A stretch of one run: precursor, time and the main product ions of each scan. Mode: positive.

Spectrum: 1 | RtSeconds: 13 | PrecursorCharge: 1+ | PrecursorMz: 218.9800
# mass  Abund
84.9597  24
116.9880  9
134.9986  30
153.0094  11
162.9937  40
172.9778  40
182.9612  11
190.9884  246
191.9894  25
200.9727  184
201.9736  22
218.9835  999

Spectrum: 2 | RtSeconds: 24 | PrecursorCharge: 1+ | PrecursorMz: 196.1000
# mass  Abund
55.0547  293
59.0495  50
70.0654  53
83.0492  127
87.0441  154
96.0443  951
101.0596  564
110.0599  193
125.0704  51
150.0551  52
168.1014  66
178.0497  46
178.0850  37
196.0965  999

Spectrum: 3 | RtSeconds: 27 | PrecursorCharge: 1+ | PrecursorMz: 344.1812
# mass  Abund
70.0654  999
72.0811  204
84.0808  607
86.0964  188
116.0703  341
129.1019  554
130.0858  133
185.1648  130
211.1072  612
227.1023  75
229.1186  133
245.1136  80
327.1559  83
344.1842  505

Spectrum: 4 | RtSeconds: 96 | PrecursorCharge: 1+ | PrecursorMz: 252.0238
# mass  Abund
57.0459  39
92.0349  54
191.9946  56
207.0774  94
226.0459  61
233.0924  230
252.0239  999

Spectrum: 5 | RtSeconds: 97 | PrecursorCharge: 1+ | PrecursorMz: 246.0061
# mass  Abund
56.9653  51
69.0701  45
86.0964  999
87.0997  45
202.0170  47
206.0125  137
210.0436  97
220.0276  298
224.0230  41
236.0224  233
238.0384  393

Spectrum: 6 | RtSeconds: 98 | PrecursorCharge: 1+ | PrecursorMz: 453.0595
# mass  Abund
162.0551  70
220.0284  100
236.0234  32
238.0387  196
246.0080  85
256.0495  72
264.0178  999
282.0280  807
453.0603  340

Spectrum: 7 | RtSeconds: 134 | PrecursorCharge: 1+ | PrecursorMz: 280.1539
# mass  Abund
84.0811  143
120.0811  77
128.0152  62
150.0918  59
182.1870  59
208.7707  64
262.1435  999
280.1523  655

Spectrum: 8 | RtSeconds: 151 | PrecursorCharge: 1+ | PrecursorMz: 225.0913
# mass  Abund
67.0546  72
84.0810  118
91.0984  74
103.0541  114
131.0492  167
144.1159  62
179.0857  100
182.0726  120
225.0911  999

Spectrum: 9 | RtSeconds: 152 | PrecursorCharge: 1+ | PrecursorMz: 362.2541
# mass  Abund
72.0812  82
84.0810  131
122.0962  65
130.0861  85
131.1580  57
362.2525  999

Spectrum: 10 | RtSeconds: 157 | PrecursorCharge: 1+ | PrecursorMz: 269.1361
# mass  Abund
51.9299  38
70.0654  65
81.9972  40
84.0812  69
96.0442  54
105.0703  52
107.0858  51
110.0716  89
207.1635  40
211.1459  39
252.1595  49
269.1350  999

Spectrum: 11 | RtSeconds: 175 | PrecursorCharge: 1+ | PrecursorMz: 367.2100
# mass  Abund
70.0654  59
73.9799  41
84.0593  42
84.0808  111
86.0965  88
110.0716  120
115.9677  47
367.2102  999

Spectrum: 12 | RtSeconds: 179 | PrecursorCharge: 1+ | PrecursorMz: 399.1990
# mass  Abund
70.0655  56
84.0810  63
108.1408  35
205.7910  40
311.1456  46
321.3833  32
381.1870  72
399.1986  999

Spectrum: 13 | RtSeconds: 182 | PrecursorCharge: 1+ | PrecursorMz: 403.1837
# mass  Abund
56.9610  59
70.0652  62
84.0810  91
135.0802  70
137.1509  79
227.9361  68
259.1207  68
403.1835  999

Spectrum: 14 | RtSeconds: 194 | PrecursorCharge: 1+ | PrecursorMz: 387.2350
# mass  Abund
59.0758  11
62.0735  11
70.0653  12
84.0808  13
89.0200  11
95.0859  13
137.8794  13
184.9117  11
198.0674  11
206.0347  12
222.8421  12
387.2351  999

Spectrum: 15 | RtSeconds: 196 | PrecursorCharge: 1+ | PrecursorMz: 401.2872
# mass  Abund
61.8996  14
84.0807  63
126.0218  22
310.1656  16
335.8553  15
338.8661  17
383.2031  17
401.2869  999

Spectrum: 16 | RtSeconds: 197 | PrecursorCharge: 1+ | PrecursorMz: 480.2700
# mass  Abund
52.8959  51
84.9175  59
110.0716  387
152.0568  79
156.0771  137
253.1128  148
405.0305  69
434.2665  308
462.2541  67
480.2704  999

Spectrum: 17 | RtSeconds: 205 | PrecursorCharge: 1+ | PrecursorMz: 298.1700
# mass  Abund
75.0843  43
84.0809  207
139.0361  76
211.9296  54
223.1018  69
251.0984  92
269.1075  398
279.1566  222
298.1714  999

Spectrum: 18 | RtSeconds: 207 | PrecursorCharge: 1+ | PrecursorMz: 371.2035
# mass  Abund
323.2828  25
353.1915  38
371.2024  999

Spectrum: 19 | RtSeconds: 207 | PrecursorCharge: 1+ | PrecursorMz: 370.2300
# mass  Abund
55.9727  17
84.0809  29
114.8898  18
370.2276  999

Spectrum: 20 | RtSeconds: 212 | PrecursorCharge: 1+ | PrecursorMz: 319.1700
# mass  Abund
70.0654  44
81.0700  34
84.0805  35
93.0697  32
124.0758  41
148.0756  922
149.0806  32
166.0860  999
167.0889  31
194.0810  473
273.1590  292
283.1430  33
301.1520  61
301.2340  32

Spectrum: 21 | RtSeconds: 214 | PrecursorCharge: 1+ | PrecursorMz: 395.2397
# mass  Abund
70.0654  117
81.0702  63
84.0806  76
137.0876  48
156.9665  56
158.8482  49
245.1478  55
333.2378  73
350.9772  80
395.2430  999

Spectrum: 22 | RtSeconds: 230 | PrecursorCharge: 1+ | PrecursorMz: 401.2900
# mass  Abund
61.0206  20
71.0974  23
74.0602  24
99.0803  20
230.0526  28
401.2878  999

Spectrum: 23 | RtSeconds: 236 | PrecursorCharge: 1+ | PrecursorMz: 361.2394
# mass  Abund
55.0547  80
79.0547  81
81.0700  92
83.0855  90
87.0263  95
95.0852  104
107.0852  108
109.1012  140
119.0853  137
131.0885  175
137.0959  98
185.0989  84
262.8800  82
361.2410  999

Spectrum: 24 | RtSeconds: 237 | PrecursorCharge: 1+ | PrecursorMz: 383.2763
# mass  Abund
81.0700  52
84.0810  48
109.1016  53
227.0988  57
365.0550  58
383.2805  999

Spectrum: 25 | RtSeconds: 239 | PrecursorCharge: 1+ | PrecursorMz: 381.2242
# mass  Abund
69.0703  65
70.0659  63
72.0812  70
142.9639  72
218.0027  77
319.1065  73
381.2247  999

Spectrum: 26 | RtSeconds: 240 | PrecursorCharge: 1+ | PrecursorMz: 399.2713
# mass  Abund
65.9721  21
73.9836  22
84.0811  21
91.0542  22
110.0711  25
256.3220  23
265.1177  25
291.1037  28
310.0416  26
337.2679  27
381.2196  46
381.2641  44
390.0382  27
399.2720  999

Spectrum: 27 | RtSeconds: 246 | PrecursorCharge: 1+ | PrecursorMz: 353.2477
# mass  Abund
81.0698  106
95.0853  119
105.0696  75
107.0852  106
109.1013  128
157.1010  150
183.1161  72
197.1320  113
211.1481  185
225.1636  144
243.1380  184
307.2425  219
335.2367  342
353.2440  999

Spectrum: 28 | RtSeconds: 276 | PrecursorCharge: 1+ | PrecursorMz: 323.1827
# mass  Abund
63.0318  48
81.0703  69
88.9739  49
95.0855  88
97.0648  69
107.0854  62
110.0712  51
149.0972  53
193.1230  124
243.8582  57
252.3163  58
305.2126  86
323.1823  999

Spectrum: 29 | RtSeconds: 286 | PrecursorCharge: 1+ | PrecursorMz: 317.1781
# mass  Abund
56.9653  203
71.9521  30
128.9859  23
146.9957  31
167.1574  23
171.0333  25
173.1955  22
220.2531  21
277.1110  46
317.1779  999

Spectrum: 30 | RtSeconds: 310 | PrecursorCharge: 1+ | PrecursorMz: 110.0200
# mass  Abund
67.0545  172
72.9374  56
77.9989  183
81.0699  46
87.0040  999
90.9475  37
96.0093  68

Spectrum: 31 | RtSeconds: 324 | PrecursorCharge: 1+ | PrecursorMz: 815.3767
# mass  Abund
62.9821  352
126.9435  102
323.1955  338
331.2228  37
355.2220  380
419.1837  999
420.1870  44

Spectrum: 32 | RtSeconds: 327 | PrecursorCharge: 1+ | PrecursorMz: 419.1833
# mass  Abund
52.9501  56
62.9821  847
94.0607  61
109.1009  75
207.1400  69
282.7989  73
323.1955  442
355.2234  557
419.1842  999

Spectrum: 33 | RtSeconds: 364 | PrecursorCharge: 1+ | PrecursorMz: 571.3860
# mass  Abund
67.9907  46
80.0317  46
134.0465  61
168.1744  510
202.1583  904
250.8600  50
264.2105  50
286.3154  60
315.2422  999
343.2389  466

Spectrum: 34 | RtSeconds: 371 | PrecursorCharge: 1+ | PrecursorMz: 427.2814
# mass  Abund
56.9543  50
81.0701  110
94.8922  47
95.0854  98
107.0854  108
119.0855  59
141.1881  47
159.1192  58
175.1483  81
177.1645  49
187.1472  65
189.1637  107
311.7508  57
427.2807  999

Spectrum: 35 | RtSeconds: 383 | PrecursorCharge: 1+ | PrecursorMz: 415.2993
# mass  Abund
63.0026  53
115.0366  323
161.1326  80
273.2211  107
415.3026  999

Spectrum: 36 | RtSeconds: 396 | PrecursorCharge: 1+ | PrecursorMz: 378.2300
# mass  Abund
55.0547  49
164.9429  50
215.0304  54
243.0916  110
319.1946  381
337.2047  999
355.2156  487

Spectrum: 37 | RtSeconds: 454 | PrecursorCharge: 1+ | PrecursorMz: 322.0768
# mass  Abund
281.0505  142
283.0318  161
299.0609  999
300.0612  134

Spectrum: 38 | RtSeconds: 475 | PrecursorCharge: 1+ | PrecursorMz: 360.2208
# mass  Abund
91.0541  111
115.9510  49
268.2971  81
299.1865  70
319.1942  999
337.2047  640

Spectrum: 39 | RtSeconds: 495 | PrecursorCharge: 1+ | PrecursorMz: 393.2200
# mass  Abund
54.9241  50
77.9210  49
166.8630  53
307.1342  87
309.1507  254
311.1666  299
327.1602  64
329.1776  999
347.1889  322

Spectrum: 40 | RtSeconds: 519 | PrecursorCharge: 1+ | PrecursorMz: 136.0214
# mass  Abund
91.0540  25
94.0651  33
94.9001  33
95.0605  26
109.0762  96
132.9272  25
136.0215  999

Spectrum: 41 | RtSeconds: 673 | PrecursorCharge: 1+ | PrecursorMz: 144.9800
# mass  Abund
62.9294  242
103.9554  114
121.9661  999

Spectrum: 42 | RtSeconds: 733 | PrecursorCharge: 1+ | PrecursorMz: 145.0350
# mass  Abund
62.9294  56
84.9597  129
97.0075  78
104.0084  35
121.9660  265
122.0191  999

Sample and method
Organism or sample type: Mus musculus
Acquired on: Q Exactive
Preparation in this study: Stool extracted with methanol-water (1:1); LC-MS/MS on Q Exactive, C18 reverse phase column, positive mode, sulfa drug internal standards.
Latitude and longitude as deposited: 42.06 N, 87.67 W
Strain: C57BL/6N
Method: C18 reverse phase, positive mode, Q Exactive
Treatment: MV
Material: stool
Sleep: sleep deprivation
Extract: methanol-water (1:1)
Time: necropsy
Title: ONR Primary - Stool
